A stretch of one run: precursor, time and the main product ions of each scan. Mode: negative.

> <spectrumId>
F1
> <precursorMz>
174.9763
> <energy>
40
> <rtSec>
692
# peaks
• 78.959 42
• 156.946 100
END

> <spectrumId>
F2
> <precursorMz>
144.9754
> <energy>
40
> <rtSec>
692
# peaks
• 60.408 94
• 65.247 86
• 76.389 100
• 95.049 87
END

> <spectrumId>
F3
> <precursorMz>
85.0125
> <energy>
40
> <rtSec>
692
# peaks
• 61.448 100
END

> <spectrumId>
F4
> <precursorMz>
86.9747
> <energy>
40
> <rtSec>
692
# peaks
• 76.980 2
• 78.959 100
END

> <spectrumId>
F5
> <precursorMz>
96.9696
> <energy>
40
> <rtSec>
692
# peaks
• 78.959 100
• 78.967 13
• 79.957 10
END

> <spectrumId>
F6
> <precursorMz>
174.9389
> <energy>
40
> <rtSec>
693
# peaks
• 78.959 42
• 156.946 100
END

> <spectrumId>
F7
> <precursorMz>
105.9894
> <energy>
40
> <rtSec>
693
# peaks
• 59.996 100
• 78.959 9
• 105.989 9
END

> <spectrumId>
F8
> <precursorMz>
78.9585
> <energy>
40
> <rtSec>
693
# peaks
• 78.919 1
• 78.959 100
END

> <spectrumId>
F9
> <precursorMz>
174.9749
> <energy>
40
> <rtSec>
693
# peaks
• 78.959 45
• 156.946 100
END

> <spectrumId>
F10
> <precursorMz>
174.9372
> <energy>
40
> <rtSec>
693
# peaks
• 78.959 43
• 156.946 100
END

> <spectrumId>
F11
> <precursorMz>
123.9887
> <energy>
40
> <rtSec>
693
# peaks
• 65.615 36
• 78.959 100
• 80.523 42
• 96.046 46
• 103.552 38
END

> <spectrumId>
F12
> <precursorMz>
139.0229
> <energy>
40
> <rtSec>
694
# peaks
• 58.032 21
• 94.022 27
• 109.025 46
• 139.023 100
END

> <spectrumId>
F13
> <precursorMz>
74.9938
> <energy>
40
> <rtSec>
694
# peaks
• 53.843 4
• 55.788 4
• 59.967 48
• 72.993 6
• 74.990 21
• 74.994 100
END

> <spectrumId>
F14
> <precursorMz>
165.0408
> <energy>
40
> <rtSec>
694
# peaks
• 61.994 4
• 74.991 9
• 75.009 19
• 121.030 66
• 149.010 100
• 165.041 33
END

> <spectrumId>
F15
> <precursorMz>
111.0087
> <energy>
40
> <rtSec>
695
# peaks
• 52.958 23
• 65.999 67
• 67.019 91
• 111.009 100
END

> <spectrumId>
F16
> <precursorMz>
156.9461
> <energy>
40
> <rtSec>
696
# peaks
• 78.959 100
• 138.936 1
• 156.946 82
END

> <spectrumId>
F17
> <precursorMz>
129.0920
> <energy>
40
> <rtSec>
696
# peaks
• 50.709 33
• 51.209 33
• 129.092 100
END

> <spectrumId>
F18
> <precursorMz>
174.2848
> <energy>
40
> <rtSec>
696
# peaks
• 78.959 43
• 156.946 100
END

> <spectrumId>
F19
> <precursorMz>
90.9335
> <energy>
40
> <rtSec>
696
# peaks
• 59.967 7
• 74.991 100
• 75.962 2
• 90.934 21
END

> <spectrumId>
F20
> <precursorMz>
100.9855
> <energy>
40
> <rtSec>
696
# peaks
• 59.014 54
• 73.029 100
END

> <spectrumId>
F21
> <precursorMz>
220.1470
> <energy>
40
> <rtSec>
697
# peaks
• 55.036 1
• 148.053 6
• 158.915 1
• 171.785 1
• 205.124 29
• 220.147 100
END

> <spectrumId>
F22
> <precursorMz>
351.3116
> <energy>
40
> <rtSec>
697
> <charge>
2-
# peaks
• 78.959 13
• 156.946 65
• 174.957 100
• 175.961 1
• 342.307 2
END

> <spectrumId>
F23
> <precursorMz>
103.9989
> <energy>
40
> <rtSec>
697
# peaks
• 60.009 96
• 68.695 86
• 80.905 88
• 84.686 100
• 91.841 94
END

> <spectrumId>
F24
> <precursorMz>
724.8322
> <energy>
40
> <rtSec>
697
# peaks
• 78.959 10
• 156.946 52
• 174.957 89
• 258.884 11
• 276.894 10
• 322.923 8
• 336.869 39
• 350.922 9
• 354.882 26
• 372.892 100
END

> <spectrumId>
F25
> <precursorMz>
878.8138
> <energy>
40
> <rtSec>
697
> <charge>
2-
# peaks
• 134.819 4
• 150.784 5
• 156.946 56
• 174.957 100
• 350.921 65
• 526.887 16
• 1223.844 5
END

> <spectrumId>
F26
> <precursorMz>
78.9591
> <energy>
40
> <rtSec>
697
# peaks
• 78.919 1
• 78.959 100
END

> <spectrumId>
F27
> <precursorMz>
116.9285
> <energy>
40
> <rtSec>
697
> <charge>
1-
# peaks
• 53.358 5
• 54.378 5
• 54.749 4
• 60.224 6
• 62.995 5
• 73.159 5
• 100.926 100
END

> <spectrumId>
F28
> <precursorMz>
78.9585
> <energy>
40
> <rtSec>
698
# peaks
• 78.919 1
• 78.959 100
END

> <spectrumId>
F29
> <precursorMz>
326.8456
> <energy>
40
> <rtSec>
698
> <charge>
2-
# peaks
• 78.959 41
• 246.820 38
• 266.358 17
• 296.859 39
• 298.838 23
• 308.853 31
• 317.839 100
• 326.848 71
• 404.599 17
• 618.640 19
END

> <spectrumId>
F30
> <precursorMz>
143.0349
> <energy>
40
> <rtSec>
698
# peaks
• 67.664 88
• 73.390 100
• 96.727 97
• 115.683 92
• 117.150 96
END

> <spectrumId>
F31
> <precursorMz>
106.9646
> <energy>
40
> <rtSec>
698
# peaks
• 67.977 10
• 76.980 45
• 78.959 100
• 89.926 14
END

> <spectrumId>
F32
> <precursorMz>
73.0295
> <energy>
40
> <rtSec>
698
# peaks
• 72.993 5
• 73.029 100
• 73.352 4
END

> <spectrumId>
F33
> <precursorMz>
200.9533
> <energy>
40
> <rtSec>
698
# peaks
• 57.005 2
• 74.991 4
• 78.959 19
• 120.996 7
• 136.992 6
• 144.932 2
• 148.170 2
• 156.946 92
• 182.941 3
• 200.953 100
END

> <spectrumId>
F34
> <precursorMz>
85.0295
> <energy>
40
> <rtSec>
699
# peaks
• 51.988 34
• 53.976 34
• 65.491 36
• 68.694 35
• 85.029 100
END

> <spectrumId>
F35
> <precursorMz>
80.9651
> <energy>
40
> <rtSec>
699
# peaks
• 78.959 53
• 80.965 100
END

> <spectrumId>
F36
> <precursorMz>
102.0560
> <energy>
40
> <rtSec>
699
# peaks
• 53.751 63
• 55.381 59
• 73.029 100
• 76.675 59
• 79.742 68
• 97.003 58
• 102.056 98
END

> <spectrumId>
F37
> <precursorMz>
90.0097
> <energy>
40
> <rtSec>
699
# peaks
• 74.038 3
• 88.247 4
• 90.010 100
END

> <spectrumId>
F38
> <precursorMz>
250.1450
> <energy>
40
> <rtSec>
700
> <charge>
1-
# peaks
• 50.060 2
• 78.959 30
• 178.052 6
• 179.059 4
• 216.851 17
• 217.848 4
• 231.874 33
• 232.873 8
• 250.145 100
END

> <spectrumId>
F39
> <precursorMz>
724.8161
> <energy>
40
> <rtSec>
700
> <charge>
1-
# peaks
• 87.097 9
• 148.971 7
• 156.946 50
• 174.957 94
• 258.884 15
• 276.894 12
• 336.871 30
• 354.881 27
• 372.891 100
• 548.856 19
END

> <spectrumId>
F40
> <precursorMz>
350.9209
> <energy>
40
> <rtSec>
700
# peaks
• 78.959 20
• 156.946 82
• 174.957 100
• 304.266 1
END

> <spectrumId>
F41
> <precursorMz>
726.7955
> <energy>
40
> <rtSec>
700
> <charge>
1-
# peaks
• 78.959 7
• 156.946 8
• 276.890 9
• 278.869 19
• 338.862 3
• 356.856 40
• 374.811 3
• 374.867 100
• 550.832 21
• 612.515 2
END

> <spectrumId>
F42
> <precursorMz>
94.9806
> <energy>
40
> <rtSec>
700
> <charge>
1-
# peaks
• 77.970 100
• 78.959 9
END

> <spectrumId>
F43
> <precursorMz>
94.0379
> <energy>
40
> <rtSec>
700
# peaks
• 54.074 3
• 66.035 8
• 75.990 5
• 76.970 21
• 94.038 100
END

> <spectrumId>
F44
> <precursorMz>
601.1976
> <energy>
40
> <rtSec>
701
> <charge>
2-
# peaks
• 114.867 54
• 207.042 50
• 213.669 54
• 229.003 100
• 230.251 57
• 304.265 95
END

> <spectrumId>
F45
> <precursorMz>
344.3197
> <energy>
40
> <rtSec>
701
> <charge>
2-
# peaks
• 78.959 19
• 105.481 5
• 296.860 11
• 298.840 56
• 335.315 100
• 335.815 16
• 344.319 47
• 389.802 13
• 407.813 7
• 671.427 6
END

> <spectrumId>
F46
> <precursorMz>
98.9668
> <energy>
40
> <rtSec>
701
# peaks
• 54.309 100
• 60.699 73
• 64.229 84
END

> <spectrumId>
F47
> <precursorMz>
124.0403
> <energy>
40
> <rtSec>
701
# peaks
• 50.616 26
• 54.711 30
• 78.959 30
• 96.045 35
• 100.226 24
• 124.041 100
END

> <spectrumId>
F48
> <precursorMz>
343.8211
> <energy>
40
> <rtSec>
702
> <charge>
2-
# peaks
• 78.959 26
• 251.195 10
• 296.862 15
• 298.840 69
• 334.318 12
• 334.818 54
• 335.315 100
• 343.823 29
• 389.797 12
• 494.875 10
END

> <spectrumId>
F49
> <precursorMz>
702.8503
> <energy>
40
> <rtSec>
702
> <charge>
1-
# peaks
• 78.959 12
• 156.946 67
• 174.957 100
• 211.060 5
• 251.151 6
• 350.921 53
• 430.791 6
• 438.308 7
END

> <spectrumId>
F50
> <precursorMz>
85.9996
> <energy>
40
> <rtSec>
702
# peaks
• 66.137 6
• 86.000 100
END

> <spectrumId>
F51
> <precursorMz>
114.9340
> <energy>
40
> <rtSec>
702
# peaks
• 97.082 4
• 97.931 37
• 114.934 100
END

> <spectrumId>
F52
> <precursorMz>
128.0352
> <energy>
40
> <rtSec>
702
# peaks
• 56.493 50
• 62.433 49
• 66.172 58
• 67.641 57
• 71.929 51
• 83.755 45
• 107.403 53
• 128.035 100
END

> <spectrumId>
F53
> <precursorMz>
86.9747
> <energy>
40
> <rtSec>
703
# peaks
• 76.980 1
• 78.959 100
END

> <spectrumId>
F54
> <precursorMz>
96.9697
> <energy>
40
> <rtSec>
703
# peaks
• 77.995 1
• 78.959 100
• 78.967 17
• 79.957 4
• 96.970 14
END

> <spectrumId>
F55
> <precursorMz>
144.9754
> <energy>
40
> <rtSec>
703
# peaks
• 51.776 100
• 52.749 92
• 59.261 91
END

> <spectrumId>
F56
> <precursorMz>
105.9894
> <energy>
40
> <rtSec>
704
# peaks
• 57.754 4
• 59.996 100
• 70.512 4
• 78.959 7
• 81.625 4
• 105.989 10
END

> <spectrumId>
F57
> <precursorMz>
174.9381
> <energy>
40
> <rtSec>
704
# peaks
• 78.959 44
• 156.946 100
END

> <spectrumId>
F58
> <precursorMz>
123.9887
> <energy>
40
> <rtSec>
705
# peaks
• 78.959 100
• 84.234 41
• 104.785 38
• 106.784 33
END

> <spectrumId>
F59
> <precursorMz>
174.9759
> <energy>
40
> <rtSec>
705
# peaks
• 78.959 47
• 156.946 100
END

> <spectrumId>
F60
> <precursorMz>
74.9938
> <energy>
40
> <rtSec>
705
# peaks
• 59.967 49
• 74.990 34
• 74.994 100
END

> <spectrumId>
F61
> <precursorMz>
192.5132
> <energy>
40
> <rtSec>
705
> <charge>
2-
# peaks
• 79.957 19
• 80.965 27
• 85.030 35
• 86.033 21
• 87.009 19
• 111.009 83
• 112.012 100
• 112.937 21
• 113.013 49
• 174.901 17
END

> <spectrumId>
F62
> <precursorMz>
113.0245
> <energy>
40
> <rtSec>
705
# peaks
• 68.996 100
• 105.379 18
END

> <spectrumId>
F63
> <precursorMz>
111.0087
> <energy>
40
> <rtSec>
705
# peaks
• 65.998 93
• 67.019 76
• 80.076 26
• 111.009 100
END

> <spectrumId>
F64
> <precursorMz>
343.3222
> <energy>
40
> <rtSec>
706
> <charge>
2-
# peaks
• 50.118 17
• 78.959 35
• 229.868 24
• 296.844 30
• 298.841 53
• 334.316 100
• 334.814 69
• 343.320 51
• 476.163 19
• 544.513 18
END

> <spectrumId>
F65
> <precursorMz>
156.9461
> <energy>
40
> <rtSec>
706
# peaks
• 78.959 100
• 138.936 2
• 156.946 84
END

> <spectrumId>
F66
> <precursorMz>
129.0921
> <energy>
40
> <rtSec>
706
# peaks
• 62.776 25
• 72.119 26
• 72.895 27
• 100.991 28
• 108.569 28
• 129.092 100
END

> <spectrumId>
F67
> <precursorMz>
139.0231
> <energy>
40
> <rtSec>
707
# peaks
• 62.964 21
• 109.025 25
• 124.068 22
• 139.024 100
END

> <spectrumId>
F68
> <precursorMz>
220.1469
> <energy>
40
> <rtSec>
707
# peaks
• 55.044 1
• 87.906 1
• 104.851 1
• 113.876 1
• 122.978 1
• 148.053 5
• 192.957 1
• 205.124 27
• 208.872 1
• 220.148 100
END

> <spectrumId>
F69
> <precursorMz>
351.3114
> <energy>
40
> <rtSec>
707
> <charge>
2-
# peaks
• 78.959 13
• 156.946 65
• 174.957 100
• 175.960 1
• 229.724 1
• 342.307 2
END

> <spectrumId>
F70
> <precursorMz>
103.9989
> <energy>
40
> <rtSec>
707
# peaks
• 60.009 100
• 60.758 87
• 78.787 75
• 79.394 83
END

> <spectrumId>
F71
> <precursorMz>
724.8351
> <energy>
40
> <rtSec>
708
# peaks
• 78.959 9
• 156.946 53
• 174.957 79
• 258.883 8
• 276.892 10
• 336.869 31
• 350.921 7
• 354.879 20
• 372.892 100
• 548.860 13
END

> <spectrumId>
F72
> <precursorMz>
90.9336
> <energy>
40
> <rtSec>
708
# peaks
• 59.967 7
• 74.991 100
• 75.962 2
• 90.933 20
END

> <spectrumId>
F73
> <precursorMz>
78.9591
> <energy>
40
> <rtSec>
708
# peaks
• 78.919 1
• 78.959 100
END

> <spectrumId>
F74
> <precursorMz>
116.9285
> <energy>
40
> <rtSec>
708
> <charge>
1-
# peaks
• 55.410 5
• 61.787 4
• 94.144 5
• 95.470 5
• 100.926 100
END

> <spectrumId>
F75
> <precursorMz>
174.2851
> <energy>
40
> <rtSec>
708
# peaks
• 78.959 42
• 156.946 100
END

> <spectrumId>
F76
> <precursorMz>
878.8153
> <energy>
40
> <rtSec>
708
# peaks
• 156.946 71
• 174.956 100
• 193.801 16
• 251.857 16
• 256.253 14
• 321.114 14
• 350.921 54
END

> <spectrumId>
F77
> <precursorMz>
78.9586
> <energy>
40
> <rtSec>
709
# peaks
• 78.919 1
• 78.959 100
END

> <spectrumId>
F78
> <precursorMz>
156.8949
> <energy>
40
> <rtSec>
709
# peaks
• 78.959 100
• 138.935 1
• 156.896 2
END

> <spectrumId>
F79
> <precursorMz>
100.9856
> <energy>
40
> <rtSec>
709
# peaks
• 56.995 58
• 59.014 76
• 73.030 100
• 89.007 57
• 98.880 45
END

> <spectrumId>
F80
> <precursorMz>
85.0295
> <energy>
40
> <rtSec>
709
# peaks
• 68.338 51
• 85.030 100
END

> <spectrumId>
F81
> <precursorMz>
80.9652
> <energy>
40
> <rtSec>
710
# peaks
• 56.044 4
• 60.911 4
• 78.959 58
• 80.965 100
END

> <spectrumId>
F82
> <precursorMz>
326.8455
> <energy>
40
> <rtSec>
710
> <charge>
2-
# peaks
• 70.291 20
• 78.959 58
• 79.498 20
• 288.848 100
• 289.348 21
• 296.863 25
• 316.821 24
• 318.341 31
• 318.839 95
• 493.082 20
END

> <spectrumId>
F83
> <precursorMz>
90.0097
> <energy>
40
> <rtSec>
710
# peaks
• 54.127 3
• 56.948 3
• 61.148 3
• 63.258 3
• 71.171 3
• 90.010 100
END

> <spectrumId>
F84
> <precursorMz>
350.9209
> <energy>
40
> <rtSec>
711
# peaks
• 78.959 19
• 156.946 75
• 174.957 100
END

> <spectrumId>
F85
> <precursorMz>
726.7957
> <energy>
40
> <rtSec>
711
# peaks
• 78.959 5
• 156.947 9
• 276.890 7
• 278.868 18
• 338.859 5
• 356.856 38
• 374.867 100
• 381.751 2
• 420.298 2
• 550.831 16
END

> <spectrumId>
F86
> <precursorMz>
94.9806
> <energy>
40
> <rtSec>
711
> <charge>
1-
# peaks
• 72.144 4
• 77.970 100
• 78.959 7
• 86.454 4
END

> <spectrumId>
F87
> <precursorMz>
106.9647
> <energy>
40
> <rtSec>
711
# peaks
• 53.958 7
• 76.980 31
• 78.959 100
END

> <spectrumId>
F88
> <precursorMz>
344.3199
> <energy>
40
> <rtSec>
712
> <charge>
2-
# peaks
• 78.959 22
• 284.825 8
• 291.852 7
• 296.860 15
• 298.840 63
• 335.315 100
• 335.815 15
• 344.320 54
• 371.792 9
• 389.800 16
END

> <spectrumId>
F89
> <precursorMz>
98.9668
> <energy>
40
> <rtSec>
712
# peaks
• 65.892 100
• 68.965 88
• 75.095 99
• 77.963 92
• 78.081 94
END

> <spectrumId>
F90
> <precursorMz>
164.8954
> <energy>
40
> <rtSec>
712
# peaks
• 74.991 4
• 75.009 2
• 93.035 1
• 102.101 2
• 121.029 19
• 127.853 1
• 147.893 5
• 149.010 36
• 150.032 2
• 164.896 100
END

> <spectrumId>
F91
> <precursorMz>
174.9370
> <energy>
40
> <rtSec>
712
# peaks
• 78.959 42
• 156.946 100
END

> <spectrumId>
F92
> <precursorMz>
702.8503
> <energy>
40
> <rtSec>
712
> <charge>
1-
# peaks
• 78.959 9
• 109.965 5
• 156.946 58
• 174.957 100
• 304.257 5
• 309.942 6
• 350.921 43
END

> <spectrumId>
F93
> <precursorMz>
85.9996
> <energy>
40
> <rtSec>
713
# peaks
• 76.142 5
• 86.000 100
END

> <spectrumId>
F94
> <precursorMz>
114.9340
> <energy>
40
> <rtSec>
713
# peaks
• 55.674 3
• 56.142 3
• 56.747 3
• 97.931 28
• 114.934 100
END

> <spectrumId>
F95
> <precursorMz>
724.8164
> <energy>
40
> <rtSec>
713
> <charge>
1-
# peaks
• 99.974 9
• 156.946 56
• 174.957 90
• 258.881 12
• 268.325 9
• 276.892 11
• 336.868 39
• 350.920 14
• 354.880 26
• 372.891 100
END

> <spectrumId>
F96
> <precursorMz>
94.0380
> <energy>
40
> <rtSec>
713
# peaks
• 66.035 7
• 66.043 4
• 76.970 19
• 87.990 4
• 94.038 100
END

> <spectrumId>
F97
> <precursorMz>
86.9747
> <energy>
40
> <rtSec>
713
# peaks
• 76.980 2
• 78.959 100
END

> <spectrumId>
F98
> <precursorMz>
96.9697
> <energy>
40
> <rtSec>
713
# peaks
• 76.970 2
• 78.959 100
• 78.967 17
• 79.957 3
• 96.970 14
END

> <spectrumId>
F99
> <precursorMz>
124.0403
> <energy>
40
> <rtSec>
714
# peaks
• 78.959 28
• 81.101 23
• 94.030 24
• 124.040 100
END

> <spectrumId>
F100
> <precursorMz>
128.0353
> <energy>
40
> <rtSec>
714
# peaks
• 59.037 36
• 126.146 41
• 128.035 100
END

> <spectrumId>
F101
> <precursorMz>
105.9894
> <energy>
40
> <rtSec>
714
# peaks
• 59.996 100
• 78.959 13
• 105.989 10
END

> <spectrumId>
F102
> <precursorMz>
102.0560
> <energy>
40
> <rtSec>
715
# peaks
• 51.196 40
• 73.030 54
• 74.431 43
• 88.789 43
• 102.057 100
END

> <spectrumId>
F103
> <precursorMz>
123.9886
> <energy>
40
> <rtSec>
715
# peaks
• 78.959 100
• 80.114 52
• 94.030 68
END

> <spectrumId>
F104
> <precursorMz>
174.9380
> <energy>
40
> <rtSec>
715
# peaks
• 78.959 44
• 156.946 100
END

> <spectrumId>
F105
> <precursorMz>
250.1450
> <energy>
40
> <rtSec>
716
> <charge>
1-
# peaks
• 66.917 3
• 78.959 34
• 178.051 9
• 216.850 17
• 217.848 4
• 218.119 4
• 231.874 33
• 232.873 8
• 244.857 6
• 250.145 100
END

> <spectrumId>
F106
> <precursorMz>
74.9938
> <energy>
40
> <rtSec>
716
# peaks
• 59.967 66
• 67.142 6
• 72.993 7
• 74.990 41
• 74.995 100
END

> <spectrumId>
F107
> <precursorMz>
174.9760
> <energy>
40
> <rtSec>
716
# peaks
• 78.959 46
• 156.946 100
END

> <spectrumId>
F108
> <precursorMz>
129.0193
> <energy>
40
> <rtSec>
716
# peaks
• 51.018 86
• 62.752 89
• 67.140 95
• 72.905 94
• 92.449 100
• 103.823 91
END

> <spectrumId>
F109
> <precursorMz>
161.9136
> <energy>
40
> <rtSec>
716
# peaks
• 93.991 3
• 115.921 100
• 144.892 21
END

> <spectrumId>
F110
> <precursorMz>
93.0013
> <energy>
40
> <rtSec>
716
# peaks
• 65.040 100
• 74.991 39
• 76.988 39
END

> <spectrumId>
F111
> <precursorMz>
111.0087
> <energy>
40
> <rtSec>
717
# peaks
• 65.998 100
• 111.008 58
END

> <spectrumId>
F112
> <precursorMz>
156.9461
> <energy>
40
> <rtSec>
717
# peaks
• 78.959 100
• 138.936 1
• 156.946 80
END

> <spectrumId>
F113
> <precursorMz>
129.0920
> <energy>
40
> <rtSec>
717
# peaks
• 65.621 21
• 70.592 21
• 76.103 24
• 84.506 21
• 96.475 21
• 105.083 23
• 129.092 100
END

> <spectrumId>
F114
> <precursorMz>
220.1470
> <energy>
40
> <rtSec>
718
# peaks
• 55.044 2
• 55.047 1
• 67.947 1
• 121.859 1
• 148.053 7
• 205.124 30
• 220.147 100
END

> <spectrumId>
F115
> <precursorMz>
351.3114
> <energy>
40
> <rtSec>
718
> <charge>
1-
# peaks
• 62.964 2
• 78.959 22
• 156.946 83
• 157.950 1
• 174.957 100
• 175.960 1
• 295.260 1
• 342.306 2
END

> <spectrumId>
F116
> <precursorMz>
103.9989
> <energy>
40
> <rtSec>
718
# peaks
• 63.168 84
• 66.323 83
• 93.532 100
END

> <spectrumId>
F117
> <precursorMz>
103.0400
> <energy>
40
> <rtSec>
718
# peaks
• 61.755 90
• 81.403 100
END

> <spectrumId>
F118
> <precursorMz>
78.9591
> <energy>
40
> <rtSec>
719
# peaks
• 78.919 1
• 78.959 100
END

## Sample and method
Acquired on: Thermo Q Exactive HF-X Orbitrap
Preparation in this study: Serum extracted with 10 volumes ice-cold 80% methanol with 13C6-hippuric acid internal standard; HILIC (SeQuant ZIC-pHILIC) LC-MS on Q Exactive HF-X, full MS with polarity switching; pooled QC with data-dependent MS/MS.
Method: negative ion data-dependent MS/MS
Run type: pooled QC
Sample: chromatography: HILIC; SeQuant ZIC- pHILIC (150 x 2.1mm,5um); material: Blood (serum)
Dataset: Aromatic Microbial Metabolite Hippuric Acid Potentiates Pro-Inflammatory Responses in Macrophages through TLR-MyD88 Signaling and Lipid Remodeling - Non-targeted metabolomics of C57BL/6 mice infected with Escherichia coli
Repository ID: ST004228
